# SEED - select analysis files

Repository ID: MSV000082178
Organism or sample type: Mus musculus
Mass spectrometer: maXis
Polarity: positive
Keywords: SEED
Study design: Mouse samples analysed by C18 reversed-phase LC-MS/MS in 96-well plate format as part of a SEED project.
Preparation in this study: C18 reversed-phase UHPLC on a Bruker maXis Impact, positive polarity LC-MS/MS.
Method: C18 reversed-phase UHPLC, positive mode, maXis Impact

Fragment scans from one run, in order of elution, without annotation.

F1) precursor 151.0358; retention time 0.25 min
m/z;Relative
68.982;27
86.993;78
87.994;15
96.988;23
100.025;28
105.004;100
107.000;16
123.014;46
128.019;50
146.030;26

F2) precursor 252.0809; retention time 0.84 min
m/z;Relative
137.046;33
139.047;5
162.077;6
174.984;8
198.930;14
216.941;15
234.952;100
235.951;13
236.947;7
252.083;7

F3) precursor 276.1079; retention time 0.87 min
m/z;Relative
138.054;12
145.073;14
163.065;7
176.082;5
214.146;13
216.941;14
234.952;100
235.957;12
236.950;9
252.965;19

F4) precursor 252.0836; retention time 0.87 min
m/z;Relative
136.063;100
137.047;29
150.056;4
198.932;8
216.942;17
232.084;8
234.952;70
235.951;6
236.951;4
252.086;4

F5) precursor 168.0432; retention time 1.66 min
m/z;Relative
84.959;100
102.971;21
120.982;16
134.941;8
142.986;7
152.952;7
156.975;6

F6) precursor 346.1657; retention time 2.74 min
m/z;Relative
70.064;7
110.072;6
116.071;6
185.086;16
186.092;16
246.112;18
284.129;26
285.137;100
286.143;26
346.166;87

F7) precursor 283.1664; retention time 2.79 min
m/z;Relative
83.060;21
84.081;8
101.060;13
110.071;7
120.082;7
138.058;7
181.097;7
183.114;49
281.152;7
283.166;100

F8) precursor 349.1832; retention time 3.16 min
m/z;Relative
84.080;14
86.097;10
142.937;8
206.083;9
211.086;14
271.089;10
301.117;13
329.113;8
331.128;10
349.185;100

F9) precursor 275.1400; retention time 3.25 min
m/z;Relative
176.068;11
198.932;14
202.017;10
216.944;14
234.953;100
235.952;11
238.036;14
240.059;11
252.961;43
266.032;12

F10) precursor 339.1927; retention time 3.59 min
m/z;Relative
149.007;6
182.051;19
207.114;12
208.032;10
221.128;7
239.140;12
240.141;9
307.168;9
337.179;9
339.192;100

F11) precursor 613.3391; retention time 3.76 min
m/z;Relative
110.074;7
120.080;3
129.104;4
130.049;4
147.079;4
173.128;3
201.122;3
242.148;6
611.209;3
613.341;100

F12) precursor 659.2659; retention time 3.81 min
m/z;Relative
110.072;6
329.147;8
335.138;10
474.199;18
475.205;8
615.279;64
616.281;22
617.279;7
657.285;5
657.367;100

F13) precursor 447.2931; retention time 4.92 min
m/z;Relative
131.087;2
136.072;2
145.102;2
147.119;2
173.136;3
445.258;5
447.294;100

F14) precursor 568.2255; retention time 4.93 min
m/z;Relative
411.222;35
429.234;43
447.242;50
465.254;22
509.189;22
527.198;100
528.203;27
543.195;18
545.208;51
546.214;16

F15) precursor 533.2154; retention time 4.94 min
m/z;Relative
142.939;100
355.264;5
413.267;9
415.238;7
417.239;19
433.227;6
435.251;10
465.248;5
531.198;11
533.214;16

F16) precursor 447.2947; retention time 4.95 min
m/z;Relative
105.074;2
159.116;2
169.101;3
211.149;3
213.163;2
253.192;3
445.267;13
447.293;100

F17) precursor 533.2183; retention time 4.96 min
m/z;Relative
109.101;6
142.939;100
355.265;7
413.267;12
415.245;6
417.237;15
418.247;7
435.246;14
531.199;7
533.216;12

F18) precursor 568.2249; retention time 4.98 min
m/z;Relative
411.221;35
429.231;46
447.241;48
465.252;16
509.190;19
527.199;100
528.202;23
543.192;25
545.212;52
546.213;18

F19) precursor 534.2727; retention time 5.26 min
m/z;Relative
429.235;12
447.244;58
448.247;12
463.239;9
465.254;100
466.256;26
481.246;13
483.262;39
484.266;17
511.261;22

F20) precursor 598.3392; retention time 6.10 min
m/z;Relative
146.060;8
162.055;100
190.050;63
208.061;83
209.064;11
355.262;51
356.266;13
511.314;11
531.304;11
577.310;8

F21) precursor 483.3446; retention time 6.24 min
m/z;Relative
149.094;8
285.080;9
297.076;10
357.281;8
431.249;9
437.264;100
438.267;17
450.255;9
481.329;10
483.344;99

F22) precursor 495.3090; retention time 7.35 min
m/z;Relative
98.985;23
109.101;7
155.010;100
173.021;14
449.249;6
452.827;5
457.338;5

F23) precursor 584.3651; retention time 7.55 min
m/z;Relative
279.233;9
493.281;9
531.298;6
543.331;8
559.290;4
561.347;100
562.350;35
563.355;8
579.359;44
580.362;16

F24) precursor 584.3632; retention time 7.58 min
m/z;Relative
279.232;7
493.280;4
531.306;4
543.332;5
559.295;4
561.345;100
562.353;31
563.349;7
579.359;37
580.361;15

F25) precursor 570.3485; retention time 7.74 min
m/z;Relative
529.319;7
530.324;3
547.332;100
548.333;37
549.338;7
565.342;33
566.348;13

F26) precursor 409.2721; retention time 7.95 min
m/z;Relative
95.085;7
112.999;100
123.046;23
123.114;5
169.025;66
170.030;6

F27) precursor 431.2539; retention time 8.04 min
m/z;Relative
113.000;20
151.076;100
152.078;7
165.095;5
169.026;16
431.256;13

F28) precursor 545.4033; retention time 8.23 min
m/z;Relative
479.251;11
479.313;3
493.323;7
545.402;100

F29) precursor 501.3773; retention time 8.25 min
m/z;Relative
137.132;2
175.149;2
189.168;3
372.217;2
499.338;14
501.377;100

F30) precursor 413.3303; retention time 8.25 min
m/z;Relative
109.105;4
133.099;6
149.097;10
161.134;5
173.133;6
177.162;5
189.123;4
203.185;7
413.325;100
